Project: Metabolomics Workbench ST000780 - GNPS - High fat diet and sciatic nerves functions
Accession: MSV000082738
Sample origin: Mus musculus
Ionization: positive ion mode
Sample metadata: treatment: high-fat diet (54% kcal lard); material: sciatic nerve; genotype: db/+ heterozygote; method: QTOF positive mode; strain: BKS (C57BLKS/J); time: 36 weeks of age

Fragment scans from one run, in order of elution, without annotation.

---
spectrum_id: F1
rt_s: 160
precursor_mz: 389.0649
peakList:
  195.0361: 100
  116.9681: 30
  371.0558: 18
  389.0612: 6
  134.9781: 4

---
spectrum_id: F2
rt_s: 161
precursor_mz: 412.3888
peakList:
  59.0622: 100
  412.3912: 95
  353.2678: 25
  395.3261: 13
  352.0427: 12
  217.0182: 12
  100.1127: 11
  232.9806: 11
  293.0070: 11
  218.0195: 5
  395.3948: 5
  149.0310: 4

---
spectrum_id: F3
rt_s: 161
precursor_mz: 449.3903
peakList:
  449.3940: 100
  396.3591: 74
  322.3179: 53
  59.0628: 45
  414.3636: 34
  431.0137: 14
  322.3390: 12
  255.0133: 11
  116.9757: 10
  100.1135: 7
  195.0387: 6
  107.0875: 5
  414.3377: 5
  97.0650: 4
  96.0886: 4
  254.9969: 4

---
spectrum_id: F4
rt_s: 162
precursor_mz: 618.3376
peakList:
  618.3382: 100
  531.2749: 83
  119.0872: 24
  263.1288: 16
  424.3634: 13
  88.0772: 12
  337.2887: 8
  513.2727: 7
  341.2985: 7
  307.1208: 5
  531.3078: 5
  397.1994: 4

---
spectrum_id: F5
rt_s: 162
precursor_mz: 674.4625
peakList:
  674.4600: 100
  545.3081: 74
  323.1843: 49
  489.2441: 39
  527.2996: 38
  601.3734: 31
  267.1230: 27
  471.2388: 26
  415.1752: 22
  433.1865: 20
  657.4338: 17
  583.3620: 9
  639.4286: 7
  379.2524: 5

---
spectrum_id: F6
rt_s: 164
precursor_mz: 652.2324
peakList:
  635.2832: 100
  635.3212: 12
  213.1006: 5

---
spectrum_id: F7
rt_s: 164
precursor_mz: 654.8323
peakList:
  637.3042: 100
  581.2416: 58
  638.3094: 26
  525.1794: 17
  582.2452: 9
  337.0237: 6
  393.0869: 6

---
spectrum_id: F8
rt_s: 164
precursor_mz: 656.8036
peakList:
  639.3104: 100
  583.2469: 39
  637.3016: 13
  582.2485: 10
  527.1910: 8
  581.2408: 8
  640.3123: 7
  526.1857: 5

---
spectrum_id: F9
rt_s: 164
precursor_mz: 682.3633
peakList:
  682.3574: 100
  637.3022: 16
  581.2405: 11
  516.9059: 4
  350.7601: 3
  525.1890: 3
  350.2605: 2
  334.2927: 2
  351.7692: 2
  622.3223: 2
  581.2595: 2
  184.0737: 1
  393.0964: 1
  351.2628: 1
  516.9423: 1
  332.2800: 1
  351.2794: 1

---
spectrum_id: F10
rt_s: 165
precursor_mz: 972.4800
peakList:
  637.3048: 100
  654.3334: 19
  581.2398: 14
  972.4773: 14

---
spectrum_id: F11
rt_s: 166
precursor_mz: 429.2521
peakList:
  295.1940: 100
  429.2515: 76
  313.2065: 14
  369.2291: 13

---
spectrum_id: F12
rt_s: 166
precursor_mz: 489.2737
peakList:
  429.2515: 100
  295.1941: 70
  369.2312: 11
  313.2040: 9

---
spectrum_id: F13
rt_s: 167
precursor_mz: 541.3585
peakList:
  195.0362: 100
  411.3062: 74
  541.3619: 46
  327.1980: 17
  177.1158: 16
  523.3599: 15
  328.2037: 13
  509.3692: 12
  132.0472: 6
  334.2659: 5
  133.0880: 5
  116.9671: 4

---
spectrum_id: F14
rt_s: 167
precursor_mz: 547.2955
peakList:
  217.0177: 100
  547.2955: 32
  353.2688: 9

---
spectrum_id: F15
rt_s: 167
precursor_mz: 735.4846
peakList:
  735.4840: 100
  699.5131: 28
  295.1946: 26
  625.4714: 21
  387.2416: 13
  607.4586: 12
  369.2313: 10
  405.2078: 9
  313.2070: 4
  461.2648: 4
  461.2918: 1
  662.4351: 1
  643.4769: 1

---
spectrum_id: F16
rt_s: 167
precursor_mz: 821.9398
peakList:
  637.3035: 100
  659.2856: 71
  581.2675: 18
  656.8331: 16
  761.5301: 12
  787.2084: 9
  654.3396: 8
  659.3439: 5
  648.2975: 5
  581.2232: 5
  525.1784: 5
  492.2805: 5
  432.2313: 4

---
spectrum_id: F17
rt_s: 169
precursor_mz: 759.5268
peakList:
  429.2522: 100
  759.5248: 87
  699.5067: 36
  295.1945: 32
  369.2303: 13
  625.4704: 11
  607.4608: 8
  387.2428: 7
  313.2046: 5

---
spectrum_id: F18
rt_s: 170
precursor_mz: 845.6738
peakList:
  515.3969: 100
  350.2582: 62
  721.4861: 48
  680.5327: 27
  845.6802: 17
  515.8959: 8
  515.2246: 7
  660.5928: 5
  783.5062: 5
  409.2208: 5
  295.1941: 5
  455.2200: 4

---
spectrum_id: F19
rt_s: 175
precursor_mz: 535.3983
peakList:
  394.3373: 100
  195.0351: 62
  517.3350: 41
  526.8857: 41
  535.3904: 39
  133.0858: 15
  177.1105: 13
  493.2084: 12
  393.3348: 11
  116.9665: 10
  504.2918: 9
  414.9513: 8
  217.0123: 8
  376.3295: 8
  518.3896: 6
  517.3747: 6
  414.7745: 6
  363.3765: 5
  146.1049: 5
  135.1069: 5

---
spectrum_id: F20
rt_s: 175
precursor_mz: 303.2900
peakList:
  157.0914: 100
  89.0626: 75
  303.2937: 70
  285.2970: 67
  59.0650: 46
  55.0603: 44
  121.1062: 22

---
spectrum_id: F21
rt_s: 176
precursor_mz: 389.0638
peakList:
  195.0361: 100
  116.9682: 31
  371.0545: 19
  389.0656: 6
  134.9790: 5

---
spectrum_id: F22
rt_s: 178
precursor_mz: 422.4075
peakList:
  422.4099: 100
  379.3681: 31
  70.0682: 12
  405.3503: 11
  336.3303: 10
  387.3265: 8
  319.2800: 7
  334.3112: 6
  257.2508: 4
  195.0320: 4
  365.3544: 4
  116.9650: 3
  89.0636: 3
  335.2578: 2
  405.3245: 2
  319.3000: 2
  315.0047: 2
  151.0913: 2
  149.0305: 2
  84.0800: 1

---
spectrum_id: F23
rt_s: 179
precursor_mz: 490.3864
peakList:
  447.2814: 100
  490.3933: 46
  100.1137: 35
  429.2724: 33
  446.2647: 10
  367.3227: 7
  296.2006: 6
  430.2643: 5

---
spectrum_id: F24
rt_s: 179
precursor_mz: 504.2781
peakList:
  504.2780: 100
  443.2228: 42
  461.2396: 10
  179.9724: 3

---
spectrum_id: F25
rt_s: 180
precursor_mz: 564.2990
peakList:
  504.2737: 100
  443.2243: 48
  564.2975: 32
  461.2321: 14

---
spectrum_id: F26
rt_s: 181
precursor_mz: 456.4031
peakList:
  456.3979: 100
  100.1138: 79
  322.2137: 52
  439.2067: 23
  421.2751: 23
  383.1453: 20
  396.2437: 17
  327.0752: 17
  321.2106: 15
  344.9350: 10
  292.0169: 10
  341.3050: 9
  83.0853: 8
  398.3223: 7
  439.2812: 6
  352.0504: 6
  155.0078: 5
  330.9328: 4
  336.2292: 4
  352.0597: 3

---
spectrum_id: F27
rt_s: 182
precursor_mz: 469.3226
peakList:
  451.3326: 100
  426.3062: 91
  295.3173: 42
  313.3294: 27
  297.3290: 26
  328.3293: 26
  460.8476: 23
  408.2974: 22
  62.0616: 15
  315.3382: 13
  314.3373: 13
  296.3230: 11
  294.3160: 10
  177.1118: 8
  133.0863: 8
  425.2937: 7
  395.2978: 7
  75.0479: 7
  452.2758: 7
  425.3168: 6
  312.3412: 5
  142.0325: 4

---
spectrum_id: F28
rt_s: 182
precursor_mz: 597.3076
peakList:
  597.3087: 100
  59.0631: 15
  195.0365: 4
  537.2726: 3
  537.2065: 2
  537.3060: 2
  510.3003: 2
  499.3762: 2
  460.0103: 2
  461.2370: 1

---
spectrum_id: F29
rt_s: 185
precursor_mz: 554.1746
peakList:
  371.1017: 100
  355.0703: 72
  223.0636: 29
  281.0515: 25
  266.9995: 21
  554.1741: 18
  207.0326: 13
  537.1534: 8
  297.0809: 7
  519.1359: 5

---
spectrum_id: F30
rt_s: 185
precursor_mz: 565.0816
peakList:
  371.0544: 100
  195.0362: 27
  329.0061: 12
  565.0798: 10
  505.2817: 7
  116.9684: 4

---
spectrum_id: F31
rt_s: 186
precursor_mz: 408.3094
peakList:
  250.1777: 100
  408.3079: 68
  221.1751: 65
  266.1729: 35
  362.3026: 21
  406.2922: 21
  81.0199: 14
  149.0234: 10
  206.1515: 10
  178.1200: 8
  220.1677: 7
  164.1049: 6
  248.1623: 6
  192.1358: 6
  94.0274: 5
  222.1823: 5
  150.0885: 4
  391.2839: 4

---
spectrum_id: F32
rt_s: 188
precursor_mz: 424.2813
peakList:
  424.2810: 100
  237.1502: 61
  407.3446: 30
  239.1481: 25
  323.2295: 21
  266.1573: 13
  149.0230: 8
  325.2781: 7
  85.0272: 6
  282.1626: 5
  238.1603: 5
  407.2973: 4
  89.0579: 4
  133.0884: 3
  67.0592: 3
  59.0665: 3

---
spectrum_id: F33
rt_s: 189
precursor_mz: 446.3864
peakList:
  446.3842: 100
  59.0631: 54
  60.0654: 14
  411.3090: 7
  336.1938: 6
  349.2988: 6
  177.1124: 5
  100.1134: 4

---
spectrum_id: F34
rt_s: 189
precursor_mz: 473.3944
peakList:
  473.3961: 100
  88.0772: 90
  195.0366: 19
  279.0943: 15
  116.9687: 6
  244.1843: 5

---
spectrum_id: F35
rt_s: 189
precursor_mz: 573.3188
peakList:
  217.0171: 100
  573.3151: 69
  195.0354: 30
  379.2844: 22
  161.1320: 18
  263.1257: 6
  119.0871: 5
  510.2850: 5
  133.0998: 4

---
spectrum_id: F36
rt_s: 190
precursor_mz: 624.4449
peakList:
  431.3886: 100
  624.4487: 65
  165.0913: 39
  607.4172: 19
  504.2772: 16
  564.2978: 12
  430.3918: 7
  443.2228: 6

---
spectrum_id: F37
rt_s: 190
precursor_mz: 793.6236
peakList:
  408.3067: 100
  221.1767: 35
  250.1778: 31
  266.1742: 24
  437.1947: 18
  448.9812: 17
  608.5649: 15
  689.5040: 10
  437.2566: 6
  776.5889: 6
  408.3336: 6
  222.1862: 6
  184.0658: 5
  362.3019: 4

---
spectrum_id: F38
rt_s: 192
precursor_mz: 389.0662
peakList:
  195.0362: 100
  116.9681: 28
  371.0548: 19
  389.0646: 6

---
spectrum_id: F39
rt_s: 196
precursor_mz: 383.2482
peakList:
  323.2256: 100
  383.2500: 21
  341.2373: 16
  324.2323: 4

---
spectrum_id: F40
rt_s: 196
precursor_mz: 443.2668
peakList:
  323.2257: 100
  309.2099: 33
  443.2679: 29
  383.2497: 25
  341.2378: 12
  327.2224: 4

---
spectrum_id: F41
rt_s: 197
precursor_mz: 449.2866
peakList:
  367.2797: 100
  449.2914: 39
  315.2246: 21
  389.2577: 16
  59.0623: 15
  432.3401: 13
  104.9914: 5
  389.2744: 5

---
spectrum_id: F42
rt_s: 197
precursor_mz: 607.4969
peakList:
  323.2265: 100
  607.4974: 70
  413.2678: 48
  341.2328: 24
  217.0184: 20
  195.0357: 10
  545.2943: 7
  367.2835: 4

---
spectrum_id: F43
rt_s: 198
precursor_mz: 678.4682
peakList:
  678.4703: 100
  184.0744: 23
  334.3279: 12
  351.2937: 2
  351.3148: 2
  332.3054: 2
  460.1575: 1
  250.9928: 1
  350.3150: 1
  598.4675: 1
  124.9990: 1

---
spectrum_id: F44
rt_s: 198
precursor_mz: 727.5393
peakList:
  667.5175: 100
  443.2686: 23
  309.2076: 18
  323.2267: 16
  607.4967: 14
  383.2461: 11
  727.5426: 9

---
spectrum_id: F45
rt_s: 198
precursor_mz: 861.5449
peakList:
  861.5449: 100
  517.2546: 79
  577.2770: 67
  503.2372: 26
  801.5143: 16
  801.5452: 10
  232.9823: 7
  521.2520: 6
  325.0301: 5
  535.2664: 4

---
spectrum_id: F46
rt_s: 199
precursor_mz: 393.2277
peakList:
  352.3117: 100
  149.0216: 70
  150.0274: 61
  235.2054: 56
  59.0631: 36
  114.0594: 31
  195.0349: 31
  333.3276: 27
  167.0338: 24
  151.0296: 23
  169.0380: 19
  149.0394: 18
  250.2232: 17
  116.9801: 16
  100.1126: 15
  217.0142: 11
  60.0664: 6

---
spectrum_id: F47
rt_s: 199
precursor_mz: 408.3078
peakList:
  250.1777: 100
  221.1751: 92
  408.3091: 52
  362.3051: 26
  266.1732: 25
  81.0195: 20
  149.0236: 16
  206.1523: 12
  220.1669: 11
  178.1216: 10
  164.1053: 8
  248.1629: 7
  192.1357: 7
  94.0269: 6
  391.2895: 6
  294.1703: 6
  150.0897: 5
  236.1612: 5
  222.1841: 4

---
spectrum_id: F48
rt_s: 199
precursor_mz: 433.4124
peakList:
  433.4085: 100
  100.1120: 75
  373.2594: 30
  416.2240: 24
  216.1357: 22
  341.2984: 22
  195.0361: 22
  415.3318: 15
  415.3549: 12
  416.2464: 8
  415.3462: 8
  136.0855: 6
  310.2919: 5
  286.2849: 4

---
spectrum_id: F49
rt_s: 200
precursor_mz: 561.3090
peakList:
  217.0176: 100
  561.3069: 16
  367.2801: 11

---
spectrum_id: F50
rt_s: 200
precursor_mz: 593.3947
peakList:
  463.3380: 100
  575.3925: 81
  593.3943: 59
  195.0376: 27
  399.2668: 13
  411.0401: 9
  533.3133: 7
  149.0769: 7
  133.0909: 5

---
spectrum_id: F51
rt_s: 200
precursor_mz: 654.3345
peakList:
  637.3024: 100
  581.2484: 23
  654.3248: 14
  525.1757: 9
  581.2272: 7
  469.1242: 6

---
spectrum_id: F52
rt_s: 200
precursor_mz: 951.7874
peakList:
  667.5256: 100
  566.3677: 74
  891.7772: 18
  565.3719: 18
  951.7860: 14
  566.3915: 7

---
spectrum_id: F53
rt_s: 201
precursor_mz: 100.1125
peakList:
  55.0576: 100
  83.0875: 74
  100.1142: 56

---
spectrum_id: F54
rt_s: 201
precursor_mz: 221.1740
peakList:
  161.0281: 100
  118.9818: 97
  59.0634: 94
  111.0793: 31
  159.0178: 25
  90.9547: 9
  55.0630: 7

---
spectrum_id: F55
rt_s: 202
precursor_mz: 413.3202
peakList:
  293.0041: 100
  232.9806: 89
  250.9902: 19
  148.8919: 16
  311.0147: 15
  395.2868: 12
  301.1476: 10
  353.0515: 8
  149.0714: 7
  146.8739: 7
  59.0623: 7
  395.2111: 6
  100.1194: 6
  294.2768: 6
  353.0334: 5
  100.1081: 4

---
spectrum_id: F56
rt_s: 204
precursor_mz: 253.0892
peakList:
  195.0361: 100
  116.9682: 70
  59.0629: 41
  253.0885: 9
  134.9787: 7

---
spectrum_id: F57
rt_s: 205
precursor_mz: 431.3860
peakList:
  237.0825: 100
  431.3860: 83
  195.0352: 79
  312.2955: 22
  116.9693: 20
  244.2511: 11
  413.3160: 9
  244.1903: 8
  401.2229: 7
  311.2936: 6

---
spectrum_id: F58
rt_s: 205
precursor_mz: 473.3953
peakList:
  473.3954: 100
  88.0770: 90
  195.0359: 35
  279.0903: 30
  353.2365: 20
  413.2658: 11
  116.9695: 9
  237.0802: 5

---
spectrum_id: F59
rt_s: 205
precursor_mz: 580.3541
peakList:
  195.0354: 100
  580.3510: 25
  116.9683: 11

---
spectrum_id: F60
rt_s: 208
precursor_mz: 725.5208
peakList:
  725.5203: 100
  627.5151: 20
  88.0765: 16
  195.0318: 15
  717.0068: 10
  221.1390: 5
  637.2966: 4
  415.2730: 3
  628.5072: 3
  601.2882: 3
  184.0779: 2
  603.3231: 1

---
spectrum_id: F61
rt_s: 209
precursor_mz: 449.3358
peakList:
  59.0631: 100
  414.3203: 30
  432.3414: 25
  195.0371: 21
  116.9633: 10
  173.1510: 10
  262.8334: 9
  147.0633: 7

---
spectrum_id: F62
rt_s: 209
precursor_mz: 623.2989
peakList:
  623.3007: 100
  563.2463: 13
  59.0666: 12
  457.2408: 1
  395.3511: 1

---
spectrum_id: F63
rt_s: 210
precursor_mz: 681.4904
peakList:
  681.4922: 100
  672.9839: 23
  177.1105: 6
  133.0890: 5
  546.8346: 3
  515.3124: 3
  621.3417: 3
  89.0618: 3
  673.0157: 2
  355.2170: 2
  353.2230: 2
  265.1713: 2
  357.9348: 2
  427.0159: 1
